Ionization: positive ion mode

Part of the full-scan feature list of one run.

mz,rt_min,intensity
491.794,7.05,2.9e3
556.444,7.05,2.5e3
502.784,7.05,2.4e3
519.751,7.05,2.1e3
530.378,7.05,1.7e4
514.332,7.05,1.2e4
646.279,7.05,1.2e4
541.293,7.05,8.6e3
794.991,7.05,3.5e3
177.957,7.05,3.5e3
500.799,7.05,3.5e3
533.809,7.05,2.6e3
510.768,7.05,2.3e3
627.469,7.06,1.1e4
184.072,7.06,8.6e3
294.187,7.06,7.7e3
303.192,7.06,5.8e3
805.026,7.06,5.4e3
291.646,7.06,4.5e3
808.028,7.06,4.0e3
299.655,7.06,2.8e3
619.293,7.06,2.7e3
571.304,7.06,2.5e3
332.128,7.06,2.4e3
314.029,7.06,2.3e3
572.301,7.06,2.1e3
625.313,7.06,1.3e4
552.330,7.06,9.1e3
554.333,7.06,8.4e3
626.302,7.06,8.4e3
535.357,7.06,6.8e3
311.162,7.06,6.5e3
315.649,7.06,6.2e3
630.305,7.06,5.5e3
283.175,7.06,4.2e3
312.159,7.06,3.2e3
333.621,7.06,2.9e3
375.214,7.06,2.9e3
272.656,7.06,2.8e3
585.830,7.06,2.7e3
661.451,7.06,2.5e3
580.288,7.06,2.4e3
323.639,7.07,1.6e4
614.337,7.07,1.1e4
332.627,7.07,6.6e3
388.204,7.07,2.6e3
604.312,7.07,2.4e3
370.366,7.07,9.7e3
592.345,7.07,9.3e3
735.416,7.07,8.9e3
512.418,7.07,3.5e3
332.135,7.07,2.5e3
471.327,7.07,2.5e3
324.638,7.07,2.4e3
600.403,7.08,4.8e3
445.332,7.08,2.7e3
376.320,7.08,4.0e3
258.133,7.08,2.8e3
355.282,7.09,8.5e3
473.347,7.09,2.1e3
442.389,7.10,3.5e3
400.271,7.11,3.7e3
468.442,7.11,3.6e3
429.318,7.11,3.1e3
354.283,7.11,3.1e3
396.383,7.11,4.0e3
239.966,7.11,3.7e3
385.290,7.11,3.6e3
280.263,7.11,3.1e3
184.002,7.12,4.3e3
441.297,7.13,4.8e3
255.942,7.13,4.8e3
232.890,7.13,2.4e3
530.321,7.13,9.9e3
297.239,7.13,4.8e3
412.777,7.13,4.1e3
367.318,7.13,3.3e3
282.903,7.13,2.6e3
273.650,7.14,4.3e3
367.324,7.14,3.6e3
490.331,7.14,3.5e3
272.933,7.14,2.4e3
503.247,7.14,2.1e3
437.195,7.14,3.2e3
471.334,7.14,2.6e3
425.266,7.15,5.9e3
403.283,7.15,2.3e3
273.914,7.15,3.6e3
294.670,7.16,1.1e4
344.260,7.16,5.8e3
115.963,7.16,4.8e3
371.766,7.16,4.5e3
634.340,7.16,2.9e3
504.345,7.16,2.6e3
472.364,7.16,3.2e3
359.242,7.16,2.2e3
225.911,7.17,6.3e3
398.761,7.17,3.0e3
445.336,7.17,2.4e3
282.903,7.18,2.3e3
